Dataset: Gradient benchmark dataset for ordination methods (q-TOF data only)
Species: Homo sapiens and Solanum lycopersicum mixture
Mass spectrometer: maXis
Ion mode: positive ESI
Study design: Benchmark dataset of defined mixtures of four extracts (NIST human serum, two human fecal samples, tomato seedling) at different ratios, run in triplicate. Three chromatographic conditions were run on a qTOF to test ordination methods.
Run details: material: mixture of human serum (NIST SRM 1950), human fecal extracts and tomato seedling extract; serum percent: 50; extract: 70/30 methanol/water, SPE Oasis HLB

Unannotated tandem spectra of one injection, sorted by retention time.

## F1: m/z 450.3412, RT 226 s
above 33% of base peak at m/z 414.300 / 339.269 / 201.164 / 321.259 / 215.180.
8-33% at m/z 415.306 / 175.148 / 161.132 / 177.125 / 147.116 / 189.163 / 158.081 / 213.162 / 340.272 / 135.117 / 211.148 / 229.158 / 185.132 / 163.111 / 145.102 / 322.264 / 225.163.

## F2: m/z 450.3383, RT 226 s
above 33% of base peak at m/z 414.300 / 339.268 / 201.164 / 321.259 / 215.180 / 175.148.
8-33% at m/z 158.081 / 161.132 / 213.164 / 177.128 / 415.305 / 340.273 / 149.132 / 189.163 / 187.148 / 211.148 / 163.112 / 159.116 / 229.161 / 147.117 / 185.132 / 322.263.

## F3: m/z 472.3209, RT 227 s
above 33% of base peak at m/z 454.294 / 412.319.
8-33% at m/z 105.070 / 455.305 / 397.269 / 269.107 / 271.201 / 383.303 / 445.288 / 215.039 / 123.042 / 348.060 / 147.080.

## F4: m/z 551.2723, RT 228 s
above 33% of base peak at m/z 233.189 / 215.178.
8-33% at m/z 135.118 / 325.237 / 173.133 / 159.116 / 234.195 / 149.130 / 205.194 / 216.185 / 123.116 / 121.100 / 145.102 / 133.098 / 107.086.
below 8% at m/z 111.043 / 109.102 / 190.992 / 132.993 / 307.224 / 131.085 / 99.081.

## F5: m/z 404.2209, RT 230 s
above 33% of base peak at m/z 105.069 / 121.064.
8-33% at m/z 93.070 / 106.074.
below 8% at m/z 122.065 / 185.011 / 129.052 / 111.043 / 255.054 / 339.219 / 285.106 / 177.019 / 243.052 / 269.171 / 157.095 / 77.035 / 247.939.

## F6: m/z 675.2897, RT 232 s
above 33% of base peak at m/z 633.256 / 634.257.
8-33% at m/z 635.255 / 573.235 / 601.226 / 574.234.
below 8% at m/z 575.236 / 636.255 / 672.335 / 556.195 / 603.237 / 673.332.

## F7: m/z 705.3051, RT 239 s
above 33% of base peak at m/z 644.009 / 615.243 / 690.258 / 647.249 / 571.211 / 646.229 / 647.199 / 674.269 / 105.069 / 613.221 / 646.271 / 153.099 / 586.216.
8-33% at m/z 644.986.

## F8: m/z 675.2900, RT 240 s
above 33% of base peak at m/z 644.247 / 657.255 / 645.247 / 643.241 / 658.258.
8-33% at m/z 646.249 / 659.250 / 647.250 / 616.218 / 497.185 / 557.201.
below 8% at m/z 556.197 / 630.233 / 511.193 / 498.188.

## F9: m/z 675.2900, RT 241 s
above 33% of base peak at m/z 644.246 / 643.240 / 657.256 / 645.249.
8-33% at m/z 658.256 / 646.248 / 659.258 / 557.204 / 497.183 / 616.217.
below 8% at m/z 498.183 / 647.253 / 660.258 / 556.195 / 558.195 / 559.205.

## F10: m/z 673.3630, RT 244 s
above 33% of base peak at m/z 644.245 / 643.233 / 497.188.
8-33% at m/z 511.288 / 602.019 / 658.254 / 657.273 / 512.197 / 163.117 / 645.227 / 351.977 / 163.980 / 365.127.

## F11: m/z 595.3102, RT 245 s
above 33% of base peak at m/z 335.258.
8-33% at m/z 336.261 / 95.086.
below 8% at m/z 107.085 / 135.116 / 93.069 / 133.100 / 109.100 / 337.263.

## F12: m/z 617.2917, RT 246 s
above 33% of base peak at m/z 283.019.
8-33% at m/z 335.258 / 540.008 / 284.023 / 336.261.
below 8% at m/z 203.055 / 393.965 / 109.099 / 265.010 / 477.984.
